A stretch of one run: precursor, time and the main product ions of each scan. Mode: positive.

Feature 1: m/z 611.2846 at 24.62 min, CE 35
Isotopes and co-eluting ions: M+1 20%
	449.224,100%
	398.245,100%
	397.235,43%
	448.253,42%
	578.223,32%
	450.159,19%
	399.227,17%
	366.198,14%
	437.156,12%
	195.058,12%
	369.224,11%
	579.398,7%
	436.187,7%
	365.228,6%
	236.160,6%
	196.183,6%
	368.236,6%
	593.269,5%
	367.273,4%
	237.203,4%
	174.100,3%
	435.206,3%

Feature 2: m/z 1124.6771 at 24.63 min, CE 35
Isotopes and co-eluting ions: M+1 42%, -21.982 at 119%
	1066.643,100%
	1065.677,80%
	1106.654,29%
	1105.672,19%
	994.630,8%
	995.654,7%
	1096.624,4%
	1038.706,3%
	1095.574,3%
	1037.799,3%
	863.476,3%
	898.510,2%
	864.605,2%
	1062.732,2%

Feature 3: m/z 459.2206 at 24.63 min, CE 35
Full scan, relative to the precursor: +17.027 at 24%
	211.194,100%
	193.158,35%
	423.041,17%
	441.169,15%
	231.135,5%
	440.361,4%
	213.044,2%
	443.026,2%

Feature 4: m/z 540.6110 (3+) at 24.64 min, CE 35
	522.699,100%
	414.210,85%
	523.344,74%
	497.340,64%
	441.409,62%
	393.248,60%
	461.389,58%
	354.363,56%
	216.778,49%
	379.211,48%
	399.256,42%
	424.975,40%
	462.323,37%
	311.331,37%
	426.783,37%
	455.095,34%
	718.816,34%
	696.750,33%
	459.457,32%
	936.694,29%
	310.204,29%
	585.428,27%

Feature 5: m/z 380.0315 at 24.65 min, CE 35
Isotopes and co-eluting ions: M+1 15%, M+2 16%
	311.962,100%

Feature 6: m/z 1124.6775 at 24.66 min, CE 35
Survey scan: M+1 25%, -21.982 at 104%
	1065.646,100%
	1066.644,92%
	1106.689,25%
	1105.723,22%
	994.564,9%
	995.610,6%
	1038.706,4%
	1096.746,4%
	1037.589,3%
	1095.592,3%
	898.582,2%
	863.714,2%

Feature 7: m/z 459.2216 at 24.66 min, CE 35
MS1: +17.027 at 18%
	211.109,100%
	193.169,37%
	423.059,18%
	441.041,18%
	135.123,14%
	187.031,3%
	405.230,3%
	230.952,2%

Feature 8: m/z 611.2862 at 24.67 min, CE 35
	449.231,100%
	398.254,98%
	397.257,45%
	448.231,41%
	578.229,29%
	399.277,28%
	450.194,27%
	579.279,15%
	437.219,14%
	195.122,13%
	366.247,12%
	369.215,9%
	196.169,8%
	365.394,7%
	236.251,7%
	436.267,7%
	368.272,6%
	593.369,5%
	438.275,4%
	367.229,4%
	237.139,4%
	592.349,3%

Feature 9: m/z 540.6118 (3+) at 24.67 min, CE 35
	736.430,100%
	491.062,18%
	484.217,16%
	680.185,15%
	440.090,13%
	454.963,11%
	456.362,10%
	341.274,10%
	404.649,10%
	402.285,8%
	476.356,8%
	363.872,8%
	293.525,7%
	758.346,6%
	506.127,6%
	360.412,6%
	334.933,5%
	627.459,5%
	588.578,5%
	508.517,5%
	385.186,4%
	368.597,4%

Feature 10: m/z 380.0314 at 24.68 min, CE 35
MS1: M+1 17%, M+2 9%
	312.029,100%

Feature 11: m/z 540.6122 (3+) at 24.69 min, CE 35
	399.370,100%
	439.610,83%
	504.560,81%
	657.372,69%
	326.732,66%
	679.832,60%
	321.383,57%
	283.139,39%
	410.995,36%
	526.203,36%
	525.311,33%
	357.132,31%
	309.937,25%
	523.268,24%
	736.168,24%
	424.415,24%
	268.688,22%
	377.954,21%
	349.206,20%
	395.659,20%
	227.017,16%
	359.552,14%

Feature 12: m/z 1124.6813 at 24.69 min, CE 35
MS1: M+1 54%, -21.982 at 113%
	1065.672,100%
	1066.674,87%
	1105.623,24%
	1106.679,22%
	994.596,9%
	995.702,6%
	1096.654,4%
	1095.699,4%
	1038.675,3%
	1037.634,3%
	863.478,2%
	864.486,2%

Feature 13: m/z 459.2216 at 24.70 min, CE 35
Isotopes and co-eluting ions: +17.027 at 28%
	211.186,100%
	193.168,38%
	175.170,27%
	440.905,26%
	423.057,16%
	135.125,12%
	213.004,3%
	231.036,3%
	439.775,2%

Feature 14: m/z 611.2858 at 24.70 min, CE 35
	449.231,100%
	398.289,99%
	397.261,47%
	448.243,38%
	578.285,29%
	450.303,26%
	399.287,23%
	195.186,13%
	437.134,12%
	579.395,12%
	369.299,11%
	366.222,9%
	368.301,7%
	236.179,6%
	196.150,6%
	436.164,6%
	365.211,5%
	367.272,5%
	237.218,4%
	593.246,4%
	438.100,3%
	435.189,3%

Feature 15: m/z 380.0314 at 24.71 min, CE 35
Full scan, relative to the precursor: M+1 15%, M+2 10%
	311.966,100%

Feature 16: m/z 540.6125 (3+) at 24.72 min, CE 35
	522.388,100%
	485.319,74%
	408.182,66%
	736.318,53%
	482.707,44%
	497.207,35%
	424.575,30%
	523.346,30%
	380.751,28%
	411.019,26%
	341.331,25%
	291.341,25%
	468.717,25%
	310.235,24%
	327.378,22%
	494.936,22%
	419.392,21%
	509.012,21%
	524.202,20%
	507.325,19%
	382.184,19%
	360.489,18%

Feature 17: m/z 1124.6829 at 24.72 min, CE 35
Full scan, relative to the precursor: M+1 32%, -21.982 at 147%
	1066.655,100%
	1065.659,74%
	1106.603,23%
	1105.642,17%
	995.621,6%
	994.583,5%
	1096.681,4%
	1038.678,3%
	1037.632,3%
	1095.701,3%
	863.433,2%
	1062.752,2%

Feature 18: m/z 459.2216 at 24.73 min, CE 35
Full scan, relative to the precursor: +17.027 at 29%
	211.125,100%
	193.089,38%
	440.777,23%
	175.216,20%
	423.002,18%
	135.161,13%
	401.094,6%
	422.359,4%
	400.072,4%
	378.173,4%
	450.104,3%
	370.671,3%
	389.707,3%
	395.383,2%
	315.302,2%
	249.086,2%
	405.260,2%

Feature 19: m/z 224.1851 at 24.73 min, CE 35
	208.134,100%
	207.154,13%
	210.159,10%
	182.811,9%
	206.207,8%
	197.062,6%
	195.888,6%
	188.954,3%
	186.934,3%
	178.083,3%
	179.166,3%
	188.191,2%
	160.091,2%

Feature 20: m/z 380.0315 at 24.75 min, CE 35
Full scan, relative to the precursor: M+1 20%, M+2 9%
	311.961,100%

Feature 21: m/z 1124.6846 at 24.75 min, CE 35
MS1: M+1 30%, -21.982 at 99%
	1065.704,100%
	1066.648,86%
	1105.693,22%
	1106.688,21%
	994.627,8%
	995.675,6%
	1095.712,4%
	1038.674,3%
	1096.698,3%
	1037.628,3%
	863.515,2%

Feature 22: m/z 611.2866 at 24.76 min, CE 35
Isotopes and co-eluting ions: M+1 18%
	398.257,100%
	449.251,99%
	397.284,46%
	448.286,42%
	578.206,34%
	450.270,19%
	399.247,17%
	437.213,15%
	195.084,14%
	366.252,13%
	369.198,11%
	579.319,10%
	436.257,8%
	196.099,6%
	368.254,6%
	365.251,6%
	236.197,5%
	593.371,4%
	237.217,4%
	367.385,4%
	592.355,4%
	435.254,3%

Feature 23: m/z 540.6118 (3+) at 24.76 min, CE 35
	522.183,100%
	467.474,52%
	736.613,52%
	1221.847,46%
	577.406,43%
	410.169,33%
	336.607,26%
	478.363,20%
	346.181,17%
	512.360,17%
	390.436,15%
	450.487,13%
	403.083,12%
	410.923,11%
	496.881,8%
	869.876,6%

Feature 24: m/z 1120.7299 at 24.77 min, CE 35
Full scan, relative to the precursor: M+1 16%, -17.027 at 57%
	990.011,100%
	1066.577,78%
	994.557,72%
	567.314,58%
	964.798,48%
	778.085,44%
	678.402,43%
	889.988,38%
	1093.786,36%
	1062.843,35%
	533.514,35%
	811.456,33%
	1007.675,31%
	892.554,30%
	765.302,27%
	1077.748,26%
	1010.313,22%
	875.972,19%
	1006.293,14%
	1102.194,14%
	957.861,12%
	877.951,8%

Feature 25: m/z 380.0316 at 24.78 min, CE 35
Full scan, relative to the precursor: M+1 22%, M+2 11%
	311.959,100%

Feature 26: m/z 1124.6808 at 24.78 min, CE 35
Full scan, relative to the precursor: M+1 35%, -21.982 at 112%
	1066.635,100%
	1065.649,77%
	1106.637,26%
	1105.656,18%
	994.658,7%
	995.581,6%
	1096.755,4%
	1038.622,3%
	1095.610,3%
	1037.717,2%
	863.489,2%

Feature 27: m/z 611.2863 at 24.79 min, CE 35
	449.254,100%
	398.247,89%
	397.271,43%
	448.251,40%
	578.208,25%
	450.217,24%
	399.229,23%
	437.156,16%
	195.075,13%
	579.355,11%
	366.177,10%
	369.196,8%
	436.165,7%
	367.179,6%
	196.169,6%
	368.164,5%
	237.182,5%
	236.184,5%
	365.216,4%
	438.185,4%
	593.235,3%
	405.098,3%

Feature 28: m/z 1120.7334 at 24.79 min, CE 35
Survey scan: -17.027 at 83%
	990.095,100%
	678.114,38%
	948.747,35%
	778.067,31%
	570.150,30%
	940.460,30%
	964.690,29%
	1074.456,24%
	958.262,24%
	1093.611,23%
	491.261,22%
	798.944,22%
	722.731,20%
	666.119,17%
	657.276,17%
	1057.611,14%
	903.204,12%
	994.830,11%
	992.833,11%
	858.300,10%
	366.245,9%
	795.234,8%

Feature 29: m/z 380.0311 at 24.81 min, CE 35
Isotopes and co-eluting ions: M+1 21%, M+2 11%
	311.988,100%

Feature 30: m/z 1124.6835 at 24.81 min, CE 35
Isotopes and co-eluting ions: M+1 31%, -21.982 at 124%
	1066.647,100%
	1065.707,87%
	1106.653,24%
	1105.669,21%
	995.721,7%
	994.618,6%
	1038.733,4%
	1037.687,3%
	1096.645,3%
	1095.558,3%
	864.620,2%
	863.327,2%

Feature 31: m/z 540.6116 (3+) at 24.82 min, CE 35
	524.284,100%
	437.391,81%
	439.613,48%
	668.103,45%
	531.958,45%
	239.360,39%
	523.216,31%
	449.767,31%
	255.022,25%
	585.285,25%
	213.073,25%
	496.319,25%
	552.503,24%
	406.282,20%
	522.337,19%
	428.211,17%
	627.322,16%
	299.564,14%
	460.296,14%
	297.346,10%
	423.814,9%
	476.459,9%

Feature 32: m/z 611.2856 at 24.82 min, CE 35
	449.268,100%
	398.272,98%
	397.289,46%
	448.267,40%
	578.224,30%
	450.300,28%
	399.243,27%
	437.189,15%
	579.349,14%
	195.125,12%
	366.286,11%
	196.144,10%
	369.202,9%
	436.183,7%
	236.173,6%
	365.277,6%
	368.195,5%
	593.232,5%
	367.327,4%
	237.244,4%
	438.292,4%
	592.234,3%

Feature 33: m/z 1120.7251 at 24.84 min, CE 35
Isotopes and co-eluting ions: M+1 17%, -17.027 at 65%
	990.100,100%
	1083.749,64%
	766.329,52%
	890.469,42%
	856.211,38%
	1093.713,35%
	1102.977,30%
	962.449,29%
	1067.104,29%
	1007.444,28%
	797.074,27%
	795.558,26%
	1039.031,26%
	746.500,24%
	524.610,23%
	964.508,20%
	783.646,19%
	954.393,19%
	1062.704,18%
	1092.911,18%
	1099.953,17%
	895.294,16%

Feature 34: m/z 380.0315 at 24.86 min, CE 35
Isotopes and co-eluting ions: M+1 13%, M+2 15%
	311.954,100%

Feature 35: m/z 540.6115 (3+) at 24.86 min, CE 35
	718.441,100%
	443.903,81%
	157.247,68%
	439.657,63%
	679.666,62%
	163.109,60%
	472.257,56%
	341.525,53%
	527.606,48%
	496.812,46%
	526.059,38%
	327.398,37%
	406.805,32%
	407.456,31%
	686.586,30%
	728.425,30%
	378.330,21%
	469.240,17%
	386.357,16%
	442.405,15%
	452.309,11%
	523.369,9%

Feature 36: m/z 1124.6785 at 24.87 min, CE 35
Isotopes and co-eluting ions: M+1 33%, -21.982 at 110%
	1065.682,100%
	1066.641,98%
	1105.678,24%
	1106.660,22%
	994.564,10%
	995.604,7%
	1096.657,4%
	1095.665,4%
	1038.587,3%
	1037.650,3%
	863.434,3%

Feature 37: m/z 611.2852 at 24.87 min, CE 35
	398.275,100%
	449.224,93%
	397.271,43%
	448.250,41%
	578.312,31%
	450.213,17%
	399.302,15%
	195.116,15%
	437.219,12%
	366.223,12%
	369.261,9%
	579.361,7%
	365.298,6%
	196.238,6%
	436.225,6%
	236.213,5%
	368.280,5%
	593.270,4%
	367.390,4%
	237.280,4%
	435.301,3%
	592.301,3%

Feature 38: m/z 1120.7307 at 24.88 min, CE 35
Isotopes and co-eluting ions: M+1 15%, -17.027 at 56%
	964.538,100%
	989.771,82%
	1093.528,62%
	1010.551,55%
	877.901,53%
	766.444,48%
	1007.671,43%
	1102.127,33%
	863.665,30%
	930.993,30%
	994.754,27%
	781.898,27%
	476.460,26%
	948.891,26%
	796.739,20%
	985.374,20%
	958.380,20%
	676.345,19%
	966.513,16%
	912.772,14%
	992.565,13%
	1102.728,13%

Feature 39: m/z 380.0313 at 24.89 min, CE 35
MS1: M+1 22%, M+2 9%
	311.973,100%

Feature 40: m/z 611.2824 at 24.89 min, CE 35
	398.245,100%
	449.267,99%
	448.273,45%
	397.260,43%
	450.294,31%
	578.315,29%
	399.263,29%
	579.285,17%
	195.162,16%
	437.207,16%
	366.253,13%
	369.264,10%
	593.279,8%
	196.209,7%
	436.302,7%
	236.279,6%
	368.244,6%
	237.281,6%
	365.294,5%
	367.258,5%
	592.309,3%
	438.263,3%

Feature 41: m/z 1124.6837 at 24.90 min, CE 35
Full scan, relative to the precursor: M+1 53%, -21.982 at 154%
	1065.665,100%
	1066.622,87%
	1106.681,23%
	1105.676,20%
	994.579,6%
	995.624,6%
	1037.651,4%
	1038.699,4%
	1095.666,3%
	1096.655,3%
	863.538,2%

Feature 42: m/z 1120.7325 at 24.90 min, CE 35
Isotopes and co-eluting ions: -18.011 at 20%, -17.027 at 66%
	1093.689,100%
	1007.605,54%
	879.281,47%
	877.917,46%
	778.150,40%
	994.232,40%
	990.041,37%
	544.148,36%
	666.068,30%
	678.422,27%
	1084.649,25%
	964.684,23%
	1077.385,20%
	750.046,20%
	813.412,18%
	731.196,17%
	1010.698,16%
	989.080,15%
	1102.526,14%
	1088.379,14%
	451.102,13%
	649.430,13%

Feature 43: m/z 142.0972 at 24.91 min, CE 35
	125.144,100%
	124.021,26%
	114.094,22%
	100.080,9%
	101.115,5%
	121.962,4%
	71.926,3%
	86.049,3%

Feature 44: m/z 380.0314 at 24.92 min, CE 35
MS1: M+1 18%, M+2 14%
	311.918,100%

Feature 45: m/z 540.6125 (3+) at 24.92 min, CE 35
	736.402,100%
	834.935,76%
	522.169,62%
	523.116,48%
	420.092,44%
	234.277,43%
	491.835,36%
	1152.838,35%
	327.423,31%
	379.594,27%
	516.886,24%
	366.309,24%
	483.010,23%
	317.411,22%
	585.604,22%
	403.980,22%
	426.977,21%
	237.174,19%
	341.477,16%
	342.359,14%
	718.857,14%
	512.430,13%

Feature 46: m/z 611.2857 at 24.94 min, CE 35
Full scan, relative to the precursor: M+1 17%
	449.226,100%
	398.226,97%
	397.255,42%
	448.246,42%
	578.249,32%
	450.284,23%
	399.237,22%
	195.073,13%
	437.239,13%
	579.258,12%
	366.238,12%
	369.172,11%
	196.069,7%
	436.245,7%
	236.204,7%
	368.214,6%
	365.217,6%
	237.199,4%
	593.281,3%
	435.296,3%
	438.272,3%
	592.288,3%

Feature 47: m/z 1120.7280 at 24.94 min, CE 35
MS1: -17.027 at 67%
	989.973,100%
	1093.664,45%
	1010.554,29%
	1090.805,26%
	904.178,25%
	544.960,18%
	1007.825,17%
	871.405,14%
	982.306,13%
	808.338,13%
	716.801,12%
	879.386,11%
	896.162,9%
	940.321,8%
	576.312,7%
	820.613,7%
	894.091,7%
	654.424,6%
	808.973,6%
	912.518,6%
	973.736,6%
	522.811,5%

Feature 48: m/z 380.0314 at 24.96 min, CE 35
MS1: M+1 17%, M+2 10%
	311.943,100%

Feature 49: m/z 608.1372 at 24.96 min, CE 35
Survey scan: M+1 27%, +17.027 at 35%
	395.167,100%
	396.293,30%
	363.216,8%
	364.261,3%
	591.322,3%
	575.369,2%

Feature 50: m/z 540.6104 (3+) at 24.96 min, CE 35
	491.152,100%
	481.786,67%
	407.347,53%
	496.200,48%
	495.073,40%
	576.505,38%
	354.374,37%
	290.387,36%
	586.354,30%
	473.313,28%
	497.290,26%
	372.532,25%
	359.512,24%
	478.497,21%
	523.753,20%
	313.289,17%
	773.625,15%
	379.263,11%

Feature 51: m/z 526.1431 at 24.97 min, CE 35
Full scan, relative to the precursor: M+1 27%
	160.168,100%
	348.225,5%
	221.039,3%
	396.930,3%
	494.726,3%
	378.940,3%

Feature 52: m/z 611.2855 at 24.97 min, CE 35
	449.229,100%
	398.246,88%
	397.227,39%
	448.190,38%
	450.212,31%
	399.239,25%
	578.295,24%
	579.338,17%
	437.180,14%
	195.056,13%
	366.202,13%
	369.161,8%
	196.152,7%
	436.190,7%
	365.214,6%
	368.177,6%
	236.191,6%
	593.326,5%
	367.124,5%
	438.243,5%
	237.194,5%
	435.412,4%

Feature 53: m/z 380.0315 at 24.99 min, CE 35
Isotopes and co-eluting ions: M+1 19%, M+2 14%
	311.963,100%

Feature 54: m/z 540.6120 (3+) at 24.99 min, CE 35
	609.259,100%
	523.212,99%
	292.275,99%
	420.139,76%
	453.441,61%
	392.399,59%
	497.897,58%
	444.556,52%
	283.252,45%
	368.614,43%
	485.076,37%
	271.403,36%
	522.211,35%
	449.613,34%
	239.515,34%
	226.166,30%
	479.890,30%
	471.705,28%
	289.132,23%
	381.651,22%
	506.279,22%
	452.125,22%

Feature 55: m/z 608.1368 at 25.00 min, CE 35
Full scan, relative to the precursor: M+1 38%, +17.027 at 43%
	395.273,100%
	396.261,16%
	363.237,13%
	575.373,3%

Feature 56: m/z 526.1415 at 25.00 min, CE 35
	160.090,100%
	397.018,6%
	378.916,4%
	494.995,3%
	507.848,3%
	307.013,2%
	191.206,2%
	204.108,2%

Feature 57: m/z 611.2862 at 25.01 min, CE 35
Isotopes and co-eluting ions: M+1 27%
	449.255,100%
	398.265,98%
	397.272,41%
	448.239,38%
	578.293,27%
	450.204,20%
	399.274,17%
	437.206,14%
	195.114,12%
	366.195,11%
	369.187,10%
	579.324,8%
	436.213,7%
	236.216,6%
	368.160,6%
	196.133,6%
	365.268,5%
	593.255,4%
	435.246,4%
	592.260,3%
	237.269,3%
	577.614,3%

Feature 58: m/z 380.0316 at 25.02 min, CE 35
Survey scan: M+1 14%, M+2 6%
	311.938,100%

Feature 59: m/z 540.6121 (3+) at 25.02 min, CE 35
	718.023,100%
	625.628,85%
	459.341,67%
	442.404,62%
	455.952,56%
	512.514,52%
	523.181,45%
	408.294,41%
	516.135,38%
	200.173,37%
	424.256,32%
	309.904,32%
	289.201,26%
	526.038,23%
	375.878,19%
	522.373,18%
	868.542,15%
	297.330,15%

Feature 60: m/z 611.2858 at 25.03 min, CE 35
	449.228,100%
	398.297,95%
	397.352,45%
	448.190,42%
	578.336,33%
	450.199,18%
	399.238,14%
	195.129,14%
	437.170,12%
	366.237,12%
	369.213,9%
	579.404,8%
	436.218,7%
	368.249,7%
	365.217,7%
	196.199,6%
	236.125,6%
	237.173,5%
	367.216,5%
	593.302,4%
	435.344,4%
	337.295,3%

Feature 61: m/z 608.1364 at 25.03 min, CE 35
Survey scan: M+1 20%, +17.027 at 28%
	395.271,100%
	396.281,21%
	363.217,7%
	575.286,3%
	364.333,2%

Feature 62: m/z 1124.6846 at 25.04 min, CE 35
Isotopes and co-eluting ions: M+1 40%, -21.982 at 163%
	1066.633,100%
	1065.699,86%
	1106.679,25%
	1105.673,19%
	995.631,8%
	994.600,5%
	1096.675,3%
	1037.789,3%
	1038.692,3%
	1095.591,3%
	863.421,2%
	898.588,2%

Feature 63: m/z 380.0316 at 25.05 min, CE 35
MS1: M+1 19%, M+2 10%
	311.969,100%

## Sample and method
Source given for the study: Brassica oleracea var. capitata
Acquired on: LTQ-FT (Thermo Fisher Scientific)
Sample: tissue: leaf; organism: Brassica oleracea var. capitata; cultivar: Kanroku
Title: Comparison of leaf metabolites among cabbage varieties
